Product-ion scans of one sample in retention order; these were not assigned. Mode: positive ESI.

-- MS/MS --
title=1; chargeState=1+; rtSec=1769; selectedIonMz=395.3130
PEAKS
326.7539|1.000
258.9976|0.852
282.0799|0.742
312.3845|0.637
268.9639|0.576
281.2579|0.357
310.8082|0.347
260.0812|0.340
353.2088|0.324
315.2469|0.245
213.0632|0.232
342.7674|0.184
273.9791|0.178
137.1615|0.162
267.1966|0.157
196.1572|0.140
148.8332|0.140
368.2088|0.123
278.0868|0.121
356.1907|0.101
313.2981|0.091
295.7133|0.078
340.1948|0.077
134.0374|0.075
238.1238|0.074
290.0312|0.068
320.3053|0.064
274.7051|0.059

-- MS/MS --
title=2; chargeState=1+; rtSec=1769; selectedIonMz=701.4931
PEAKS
683.5073|1.000
657.3961|0.481
665.4462|0.434
666.4237|0.379
658.4242|0.355
475.3405|0.243
457.2583|0.233
639.5573|0.216
574.5006|0.195
591.4758|0.186
419.4825|0.148
592.2785|0.146
656.3466|0.139
573.2495|0.129
655.2444|0.129
684.4536|0.124
431.3262|0.122
604.3634|0.103
631.7936|0.103
458.2399|0.094
348.3477|0.086
632.5907|0.085
365.1802|0.078
641.9124|0.078
563.9430|0.077
474.1372|0.071
493.3632|0.071
576.4440|0.063

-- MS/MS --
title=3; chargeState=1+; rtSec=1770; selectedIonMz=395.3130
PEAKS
260.0593|1.000
352.8532|0.479
309.0824|0.448
365.3125|0.424
354.3858|0.409
326.7791|0.400
367.3070|0.264
259.0403|0.259
269.0475|0.257
273.1374|0.250
264.3130|0.249
335.0135|0.245
182.2323|0.223
162.1968|0.202
274.1173|0.198
168.8474|0.194
311.3624|0.165
337.9821|0.140
334.0343|0.137
192.0041|0.131
238.0326|0.129
296.0432|0.122
362.2173|0.120
242.7584|0.115
281.1673|0.114
211.1111|0.109
277.9703|0.106
177.1442|0.098

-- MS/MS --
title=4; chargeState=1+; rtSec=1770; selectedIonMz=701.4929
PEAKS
683.4051|1.000
665.5192|0.869
657.4312|0.741
666.5634|0.538
591.2313|0.309
658.6196|0.304
640.5694|0.265
684.5718|0.254
564.8708|0.249
574.3886|0.242
457.5372|0.240
457.0172|0.217
656.4277|0.196
573.6484|0.182
431.3932|0.174
600.3755|0.168
639.4838|0.145
617.5168|0.143
489.6899|0.142
560.4350|0.134
627.6335|0.125
348.1460|0.114
376.3552|0.112
653.8885|0.111
542.2871|0.111
592.6531|0.110
547.3752|0.110
433.3281|0.105

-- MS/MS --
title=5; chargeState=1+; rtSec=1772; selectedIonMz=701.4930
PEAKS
701.4869|1.000
683.3696|0.431
665.4340|0.309
657.4944|0.277
666.5224|0.180
574.3999|0.161
591.4373|0.158
658.5294|0.141
475.4451|0.129
640.4842|0.101
684.4404|0.098
501.3262|0.088
659.6611|0.087
639.4095|0.080
474.2543|0.078
655.5836|0.068
541.3206|0.063
659.1320|0.056
532.3322|0.056
600.4310|0.054
557.4324|0.048
376.3392|0.048
644.0587|0.041
573.4619|0.041
528.3779|0.037
656.9059|0.036
538.5330|0.035
667.3684|0.035

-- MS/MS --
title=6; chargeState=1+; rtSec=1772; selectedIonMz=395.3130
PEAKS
353.1044|1.000
326.9319|0.874
311.0231|0.497
336.3893|0.489
260.0640|0.486
259.0897|0.430
279.8186|0.406
342.9937|0.375
281.3102|0.374
354.2798|0.374
268.8521|0.303
328.1547|0.284
195.1124|0.278
365.3424|0.247
305.3033|0.236
339.0600|0.232
218.8760|0.218
337.2844|0.197
277.1514|0.197
335.3496|0.191
229.2844|0.190
248.9771|0.187
267.0385|0.186
149.9909|0.162
216.8459|0.159
313.1122|0.144
215.2105|0.138
257.3238|0.134

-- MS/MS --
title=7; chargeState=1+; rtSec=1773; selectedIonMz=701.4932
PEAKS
683.4661|1.000
665.4447|0.560
657.4269|0.536
684.2964|0.268
457.3172|0.268
574.5297|0.231
633.5267|0.187
666.3499|0.142
591.6100|0.127
655.4944|0.112
658.6053|0.107
556.3190|0.099
639.5466|0.091
573.2639|0.089
616.8710|0.084
461.2133|0.082
600.6582|0.081
444.1823|0.074
667.0500|0.072
389.3169|0.068
458.4231|0.065
640.5716|0.063
476.5768|0.061
620.8648|0.061
558.3241|0.056
532.3890|0.056
541.5439|0.055
516.5188|0.055

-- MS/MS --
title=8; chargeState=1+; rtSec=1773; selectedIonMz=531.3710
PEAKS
475.3154|1.000
462.6867|0.848
325.2706|0.649
484.9338|0.541
406.4585|0.500
395.9132|0.394
378.8271|0.295
288.2397|0.285
404.7381|0.266
487.4460|0.255
386.9510|0.232
326.0101|0.221
462.1079|0.214
368.1615|0.204
433.2401|0.191
411.8857|0.186
476.2669|0.184
496.1384|0.182
417.7831|0.151
489.0679|0.149
472.9706|0.147
463.2545|0.140
306.1395|0.134
464.0204|0.133
459.1407|0.132
415.1708|0.127
445.0660|0.117
419.2249|0.114

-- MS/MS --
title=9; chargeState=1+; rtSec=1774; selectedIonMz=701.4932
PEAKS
701.4961|1.000
683.4101|0.576
665.5893|0.358
657.5238|0.235
591.3749|0.117
655.5055|0.099
658.4881|0.098
458.3391|0.091
666.5438|0.090
639.6276|0.079
632.9738|0.066
457.4437|0.060
656.7685|0.055
684.3505|0.055
592.4677|0.054
575.4055|0.049
447.2186|0.049
560.3762|0.048
544.5048|0.047
673.3997|0.043
532.4904|0.041
563.8853|0.041
640.5859|0.036
420.3282|0.034
454.4484|0.034
574.3263|0.034
617.2391|0.034
654.5432|0.033

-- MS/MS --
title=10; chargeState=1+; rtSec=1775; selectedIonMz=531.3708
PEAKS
326.2205|1.000
464.0137|0.909
406.2976|0.898
489.0505|0.870
403.0031|0.808
462.7349|0.592
395.0004|0.583
446.9814|0.549
485.8457|0.499
472.1405|0.464
462.0241|0.460
325.2562|0.458
413.0960|0.440
419.0811|0.374
420.4297|0.352
404.6536|0.336
366.0527|0.326
294.3645|0.289
475.3871|0.287
458.4243|0.279
343.0759|0.228
415.3787|0.181
471.4572|0.170
345.0309|0.145
412.0131|0.143
359.2037|0.140
466.0395|0.139
463.2997|0.136

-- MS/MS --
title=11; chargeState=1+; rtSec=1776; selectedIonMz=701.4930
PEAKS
683.5775|1.000
665.4760|0.673
657.6036|0.499
591.4882|0.306
640.3556|0.232
592.4196|0.228
655.3605|0.223
457.2069|0.200
639.3075|0.180
658.5333|0.180
666.5784|0.155
474.4135|0.146
656.6282|0.145
574.4738|0.137
563.7146|0.137
673.4038|0.130
546.2050|0.103
569.7512|0.101
475.2969|0.101
654.5116|0.095
681.4366|0.094
572.5324|0.086
431.2126|0.085
684.5067|0.085
519.6541|0.082
616.4448|0.082
602.0831|0.082
573.9328|0.070

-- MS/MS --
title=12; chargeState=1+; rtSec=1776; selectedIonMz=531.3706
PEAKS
411.4413|1.000
415.3492|0.989
485.3670|0.978
406.3957|0.901
464.0188|0.842
173.0635|0.660
325.3593|0.626
407.1979|0.625
415.9466|0.616
433.2156|0.575
283.8782|0.574
405.1155|0.572
474.3427|0.552
413.4775|0.500
394.9004|0.484
489.3143|0.461
473.1146|0.459
332.3830|0.457
450.2248|0.435
395.7376|0.420
402.8887|0.417
177.1786|0.377
404.2126|0.365
451.3118|0.340
342.2373|0.333
426.1550|0.315
412.2035|0.314
414.7281|0.308

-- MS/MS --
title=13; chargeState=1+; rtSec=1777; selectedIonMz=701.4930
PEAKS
683.4919|1.000
665.4003|0.630
657.3829|0.614
457.3263|0.232
684.3822|0.222
518.3297|0.163
617.3331|0.163
574.3088|0.153
639.4221|0.151
658.6025|0.137
666.5098|0.129
573.5826|0.128
633.6374|0.117
591.3875|0.113
475.2350|0.100
632.1537|0.097
474.4629|0.095
659.3364|0.086
420.3724|0.086
476.2616|0.080
544.0856|0.079
682.4050|0.077
458.2581|0.071
564.7817|0.071
492.1848|0.071
576.3787|0.070
415.2513|0.068
567.0609|0.068

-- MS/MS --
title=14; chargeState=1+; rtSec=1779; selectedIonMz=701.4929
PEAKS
683.4051|1.000
657.4319|0.569
665.6302|0.525
658.4356|0.239
457.1926|0.218
591.6620|0.174
639.3062|0.170
475.2457|0.139
666.4726|0.128
659.4760|0.127
655.4414|0.114
617.4775|0.111
348.3768|0.109
631.8716|0.105
632.5458|0.094
664.9057|0.083
563.8808|0.081
546.3631|0.079
434.3288|0.076
574.4059|0.076
559.4503|0.076
564.7634|0.076
600.3764|0.071
460.7852|0.070
667.5990|0.068
338.1463|0.066
639.9336|0.064
518.0845|0.062

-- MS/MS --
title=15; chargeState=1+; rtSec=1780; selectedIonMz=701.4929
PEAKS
701.4849|1.000
683.5336|0.666
665.6469|0.285
657.4388|0.216
574.4237|0.202
474.3965|0.169
632.7764|0.168
655.3146|0.139
684.5192|0.103
658.7493|0.102
640.3528|0.101
666.4025|0.082
591.6096|0.080
496.9338|0.075
643.2402|0.070
431.3151|0.063
639.6433|0.063
641.4091|0.059
503.4077|0.055
476.2992|0.053
541.4254|0.049
593.6000|0.047
532.4605|0.046
576.8378|0.044
572.3696|0.043
573.4562|0.043
557.4456|0.042
475.3551|0.042

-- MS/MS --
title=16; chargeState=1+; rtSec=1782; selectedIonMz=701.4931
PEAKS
683.4758|1.000
665.5801|0.416
591.3753|0.360
657.4861|0.350
666.4755|0.270
457.3942|0.256
684.3660|0.243
658.8110|0.223
617.5728|0.175
584.3562|0.162
574.2199|0.153
541.4143|0.150
655.3035|0.144
547.6745|0.141
475.3254|0.128
633.5583|0.126
658.2736|0.120
576.1640|0.117
420.0281|0.117
602.3828|0.112
631.7267|0.107
419.1584|0.105
489.1424|0.104
429.0121|0.101
518.2767|0.101
363.3620|0.097
573.3151|0.096
639.6201|0.094

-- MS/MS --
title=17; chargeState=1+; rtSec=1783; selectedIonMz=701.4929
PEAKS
683.5260|1.000
657.4856|0.433
665.5328|0.409
639.4160|0.251
541.4641|0.232
474.4620|0.206
574.4667|0.181
457.3484|0.180
640.4733|0.163
591.4513|0.139
458.3333|0.137
475.4755|0.125
656.9625|0.121
684.7430|0.118
575.4296|0.117
666.7225|0.116
656.3164|0.071
558.2735|0.070
364.4321|0.068
681.7251|0.068
600.5433|0.067
434.2560|0.066
592.4329|0.066
644.2033|0.066
658.6510|0.065
671.6968|0.061
306.3681|0.058
500.7604|0.055

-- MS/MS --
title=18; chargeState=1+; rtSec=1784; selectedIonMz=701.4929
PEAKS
683.4803|1.000
665.4022|0.832
657.4128|0.741
666.5397|0.306
574.4258|0.224
655.4261|0.213
684.4446|0.172
591.6362|0.169
518.4901|0.166
573.3280|0.151
632.8740|0.131
656.5956|0.130
419.3230|0.113
475.4246|0.113
474.3287|0.112
457.2341|0.109
658.5280|0.108
633.6903|0.106
601.7013|0.098
501.1813|0.097
653.8787|0.097
641.5148|0.091
575.6338|0.088
640.6558|0.088
490.5711|0.087
445.4788|0.085
532.8088|0.084
673.5758|0.083

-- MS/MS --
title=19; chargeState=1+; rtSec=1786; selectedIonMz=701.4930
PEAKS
683.4622|1.000
665.3220|0.486
657.5375|0.428
666.6031|0.216
658.6422|0.207
574.5390|0.179
591.3049|0.170
457.2765|0.169
573.5193|0.168
518.5405|0.161
474.2847|0.113
546.5344|0.113
365.2429|0.111
458.3645|0.108
655.6010|0.108
602.4552|0.104
501.4248|0.093
401.4348|0.090
442.0326|0.089
631.8292|0.076
654.9215|0.075
639.5471|0.065
599.3033|0.062
632.5294|0.060
416.0529|0.058
540.3606|0.058
391.2938|0.058
493.3597|0.054

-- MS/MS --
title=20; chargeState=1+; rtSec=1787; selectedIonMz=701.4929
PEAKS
683.4858|1.000
657.5287|0.922
665.4143|0.882
457.2266|0.317
684.2866|0.276
632.1089|0.266
656.5232|0.266
475.3214|0.265
334.3951|0.243
666.2963|0.243
474.2237|0.227
640.4046|0.225
591.2012|0.204
556.6884|0.197
639.5511|0.189
485.3735|0.185
654.6378|0.178
541.7606|0.177
458.5422|0.170
659.4814|0.151
575.4321|0.149
574.5683|0.145
655.3141|0.137
632.7516|0.123
391.3796|0.121
518.2957|0.121
681.4167|0.115
600.7397|0.114

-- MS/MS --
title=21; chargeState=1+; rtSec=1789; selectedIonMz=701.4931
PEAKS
683.4747|1.000
665.4949|0.369
657.4838|0.363
658.4565|0.257
574.4877|0.147
591.4980|0.133
684.4014|0.128
564.7400|0.128
556.5483|0.124
338.1505|0.117
656.3680|0.114
565.8702|0.112
573.5988|0.110
592.6261|0.103
458.3874|0.096
457.5333|0.092
364.2806|0.090
365.1716|0.087
419.4835|0.086
572.5095|0.081
639.5305|0.077
618.5547|0.070
489.6551|0.067
640.6692|0.067
546.4687|0.060
682.6166|0.054
440.3049|0.054
431.2556|0.053

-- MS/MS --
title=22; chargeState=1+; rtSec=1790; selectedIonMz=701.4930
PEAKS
683.4755|1.000
684.3063|0.750
657.5466|0.648
665.4271|0.363
658.3770|0.321
666.4549|0.258
457.3109|0.251
681.2509|0.185
541.4109|0.181
433.2368|0.177
591.6724|0.176
617.2162|0.166
475.3915|0.146
458.5276|0.141
639.5159|0.137
569.3799|0.128
532.5620|0.128
642.5897|0.127
338.2532|0.126
602.1912|0.124
574.6311|0.124
461.4479|0.115
575.6086|0.115
431.3887|0.112
659.5493|0.112
545.5145|0.108
420.3141|0.107
631.3495|0.105

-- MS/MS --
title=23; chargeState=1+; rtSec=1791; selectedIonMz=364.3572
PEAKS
282.2601|1.000
247.1951|0.361
265.2715|0.232
283.2216|0.205
210.1149|0.174
196.1484|0.156
266.2678|0.155
224.2440|0.143
226.8927|0.129
294.3165|0.126
308.2678|0.122
280.2309|0.120
149.0443|0.118
163.1458|0.118
182.1991|0.115
238.2559|0.107
252.2631|0.100
191.2367|0.095
177.2214|0.091
248.2799|0.090
168.1184|0.070
195.0661|0.057
296.9538|0.053
322.2166|0.052
142.1259|0.042

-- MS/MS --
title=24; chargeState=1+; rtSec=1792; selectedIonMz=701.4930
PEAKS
683.5252|1.000
665.4653|0.507
657.4275|0.339
658.6483|0.297
666.3374|0.206
573.4842|0.172
659.5892|0.169
475.2238|0.145
532.5602|0.141
457.3080|0.134
591.5227|0.132
655.4794|0.120
574.3525|0.118
684.4031|0.115
633.4881|0.110
364.3212|0.103
564.5887|0.100
654.6009|0.100
348.1771|0.098
632.7722|0.082
501.5392|0.081
439.2268|0.078
474.3060|0.075
322.0605|0.075
600.3663|0.073
632.0247|0.073
541.4481|0.070
376.4199|0.069

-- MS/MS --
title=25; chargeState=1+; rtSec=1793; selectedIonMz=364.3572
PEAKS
282.2390|1.000
247.1793|0.350
283.3166|0.167
265.2384|0.144
149.0961|0.129
135.1022|0.124
210.1839|0.122
294.2691|0.121
224.1847|0.112
196.1859|0.106
266.1783|0.105
182.1277|0.101
308.2607|0.097
177.1419|0.080
191.1379|0.080
322.2123|0.068
252.1816|0.065
163.2005|0.063
114.1355|0.058
227.0004|0.057
238.2539|0.055
248.1917|0.048
168.1894|0.043

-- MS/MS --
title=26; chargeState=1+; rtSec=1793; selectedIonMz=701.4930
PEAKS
701.4874|1.000
683.4924|0.426
665.3997|0.241
657.5777|0.201
666.3858|0.197
591.5590|0.144
364.4044|0.131
338.3490|0.108
632.5790|0.088
659.7203|0.087
575.0512|0.067
475.4370|0.064
457.1843|0.063
655.1235|0.057
640.4921|0.056
573.5496|0.056
684.4901|0.056
633.3240|0.055
639.7592|0.054
682.3788|0.051
645.5751|0.050
574.4505|0.046
474.4966|0.045
603.1549|0.045
406.7922|0.044
556.5426|0.043
616.6320|0.042
617.4493|0.041

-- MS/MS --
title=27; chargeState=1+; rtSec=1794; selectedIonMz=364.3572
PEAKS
282.2431|1.000
247.1943|0.368
196.1814|0.186
149.1178|0.182
266.2681|0.180
135.1019|0.172
265.2889|0.155
210.1244|0.153
283.2449|0.146
294.2576|0.141
163.0908|0.131
308.2213|0.130
224.2841|0.120
121.0778|0.111
182.0992|0.105
322.3076|0.099
280.1949|0.098
252.3092|0.077
191.0623|0.071
248.2652|0.069
227.0576|0.063
114.0698|0.055
168.1219|0.054
181.2224|0.043

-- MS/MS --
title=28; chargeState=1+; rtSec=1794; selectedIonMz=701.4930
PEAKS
701.4857|1.000
683.4159|0.385
657.5355|0.198
665.3982|0.192
591.3454|0.102
684.3923|0.084
640.6606|0.079
364.3507|0.077
457.3213|0.075
639.4334|0.074
658.6149|0.063
419.2299|0.059
557.4177|0.055
574.4930|0.051
602.5220|0.048
533.2478|0.048
572.3304|0.045
592.5959|0.045
667.5933|0.041
501.0637|0.041
681.4356|0.040
600.6241|0.040
444.9711|0.039
666.3613|0.038
546.2457|0.037
642.2350|0.037
573.6880|0.035
636.0466|0.033

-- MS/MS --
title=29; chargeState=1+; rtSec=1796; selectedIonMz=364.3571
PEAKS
282.1904|1.000
247.2496|0.401
265.1913|0.182
135.1015|0.165
210.1856|0.136
283.2149|0.131
224.1659|0.128
196.0712|0.125
163.1172|0.114
238.2848|0.113
182.1404|0.112
266.2805|0.110
308.2200|0.099
121.0791|0.095
280.2000|0.081
252.1477|0.081
294.2628|0.079
191.1078|0.071
322.2387|0.061
168.0952|0.059
107.1471|0.057
226.9450|0.048
248.2173|0.048
139.0934|0.043

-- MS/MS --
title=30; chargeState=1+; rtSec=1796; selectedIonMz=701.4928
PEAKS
683.4977|1.000
665.3465|0.625
657.4167|0.402
457.3947|0.363
658.5255|0.344
591.4159|0.335
655.4407|0.300
574.5214|0.207
666.4641|0.174
631.7409|0.171
684.5048|0.159
573.2195|0.152
364.3753|0.147
639.4160|0.135
617.3368|0.128
580.6668|0.107
656.5237|0.107
495.4524|0.100
458.4936|0.098
500.5813|0.092
641.5541|0.088
445.1885|0.086
564.6816|0.085
633.0133|0.082
592.2446|0.081
530.4417|0.081
337.9979|0.075
600.4461|0.074

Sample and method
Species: Thalassiosira pseudonana
Mass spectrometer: Thermo Scientific LTQ FT Ultra
Method: reverse phase LC, LTQ FT Ultra, ESI positive
Extract: 90:10 water:acetonitrile
Data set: MetaboLights MTBLS144 - GNPS Dissolved organic matter produced by Thalassiosira pseudonana
